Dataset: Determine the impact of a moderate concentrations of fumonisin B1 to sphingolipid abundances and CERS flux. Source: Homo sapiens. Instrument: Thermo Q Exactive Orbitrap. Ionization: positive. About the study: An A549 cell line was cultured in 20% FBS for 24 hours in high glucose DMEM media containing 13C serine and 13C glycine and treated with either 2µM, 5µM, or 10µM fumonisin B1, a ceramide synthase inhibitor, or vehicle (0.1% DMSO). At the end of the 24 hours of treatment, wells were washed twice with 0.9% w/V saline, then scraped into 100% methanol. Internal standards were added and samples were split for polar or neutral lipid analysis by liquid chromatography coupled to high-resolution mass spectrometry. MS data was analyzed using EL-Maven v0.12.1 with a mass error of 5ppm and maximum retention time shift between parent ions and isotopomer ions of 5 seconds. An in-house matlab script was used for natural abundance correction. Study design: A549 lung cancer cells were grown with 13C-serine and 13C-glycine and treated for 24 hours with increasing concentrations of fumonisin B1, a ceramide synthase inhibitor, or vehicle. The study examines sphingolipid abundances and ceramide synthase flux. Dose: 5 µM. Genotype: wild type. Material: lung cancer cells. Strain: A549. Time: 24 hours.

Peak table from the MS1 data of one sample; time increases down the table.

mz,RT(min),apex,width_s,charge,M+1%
721.459,11.37,7.1e5,6,1,67
523.472,11.37,5.8e5,11,-,-
1606.108,11.37,5.5e5,3,-,-
837.534,11.37,5.2e5,4,-,-
1622.131,11.37,4.9e5,7,-,-
738.336,11.37,3.6e5,4,-,-
1533.078,11.37,3.5e5,3,-,-
738.487,11.37,3.4e5,3,-,-
737.640,11.37,1.1e6,3,-,-
1708.159,11.37,9.7e5,3,1,93
1581.117,11.37,7.9e5,4,1,97
704.524,11.37,7.8e5,5,-,-
779.539,11.37,6.3e5,14,-,-
715.546,11.37,6.0e5,11,-,-
903.820,11.37,5.7e5,9,-,-
519.139,11.37,4.8e5,5,-,-
415.036,11.37,4.3e5,5,-,-
1459.899,11.37,4.3e5,5,-,-
972.801,11.37,4.2e5,3,-,-
505.104,11.37,4.1e5,3,-,-
1531.209,11.37,3.7e5,4,-,-
752.558,11.37,3.4e5,3,-,-
503.107,11.38,1.6e6,4,-,-
692.523,11.38,1.1e6,6,-,-
760.628,11.38,9.3e5,4,-,-
922.785,11.38,8.1e5,6,-,-
578.522,11.38,7.9e5,13,-,-
747.563,11.38,7.5e5,8,-,-
797.580,11.38,7.2e5,8,-,-
1598.133,11.38,6.7e5,3,1,78
872.769,11.38,5.5e5,5,-,-
1707.147,11.38,4.1e5,5,-,-
1485.915,11.38,4.1e5,6,-,-
678.543,11.39,1.8e6,5,1,53
1512.101,11.39,1.3e6,10,1,110
773.353,11.39,1.2e6,3,-,-
1482.905,11.39,1.2e6,10,-,-
831.524,11.39,6.6e5,4,-,-
1108.069,11.39,6.5e5,2,-,-
495.526,11.39,5.3e5,4,-,-
679.449,11.39,2.7e5,4,-,-
1522.107,11.40,1.6e6,7,-,-
696.496,11.40,1.4e6,4,1,45
542.541,11.40,1.4e6,5,-,-
724.321,11.40,1.3e6,4,-,-
714.543,11.40,1.1e6,8,-,-
937.577,11.40,1.0e6,4,1,53
608.560,11.40,6.9e5,8,-,-
686.556,11.40,6.0e5,4,-,-
1647.143,11.40,6.0e5,4,1,96
1563.121,11.40,5.4e5,3,-,-
1601.138,11.40,4.7e5,3,-,-
1470.194,11.40,4.3e5,4,-,-
1477.104,11.41,1.5e6,5,-,-
1275.094,11.41,1.4e6,4,1,68
902.816,11.41,1.2e6,7,-,-
1547.099,11.41,8.8e5,6,1,68
492.426,11.41,7.6e5,15,-,-
589.555,11.41,6.7e5,7,-,-
1298.079,11.41,5.4e5,3,-,-
741.347,11.41,5.0e5,3,-,-
517.446,11.41,3.8e5,7,-,-
404.388,11.42,1.1e6,4,-,-
840.575,11.42,1.1e6,5,-,-
1483.908,11.42,1.1e6,6,-,-
531.462,11.42,9.1e5,8,-,-
625.551,11.42,9.0e5,4,-,-
874.274,11.42,8.0e5,3,-,-
657.573,11.42,6.8e5,7,-,-
1436.124,11.42,5.5e5,8,-,-
551.503,11.42,5.4e5,13,-,-
702.507,11.42,5.0e5,9,-,-
792.328,11.43,1.7e6,4,1,24
623.503,11.43,1.7e6,5,-,-
714.506,11.43,1.1e6,8,-,-
802.368,11.43,6.2e5,9,-,-
842.580,11.43,5.5e5,5,-,-
503.430,11.43,4.9e5,5,-,-
1523.110,11.43,1.8e6,7,1,75
754.252,11.43,1.8e6,4,-,-
1471.197,11.43,7.0e5,5,-,-
878.567,11.43,5.9e5,6,-,-
923.789,11.43,5.9e5,8,-,-
768.536,11.43,5.0e5,7,-,-
1476.099,11.44,1.6e6,7,-,-
1589.137,11.44,1.5e6,9,-,-
538.556,11.44,9.6e5,4,-,-
795.266,11.44,9.1e5,9,-,-
1484.912,11.44,6.8e5,6,-,-
550.491,11.45,1.4e6,7,-,-
903.596,11.45,1.3e6,5,-,-
764.292,11.45,1.1e6,4,-,-
1636.148,11.45,8.7e5,5,-,-
695.462,11.45,6.8e5,9,-,-
591.571,11.45,6.1e5,7,-,-
1457.921,11.46,1.5e6,4,1,75
1496.068,11.46,1.5e6,5,1,119
1623.139,11.46,8.3e5,7,1,106
608.597,11.46,5.2e5,6,-,-
727.574,11.47,1.4e6,6,1,63
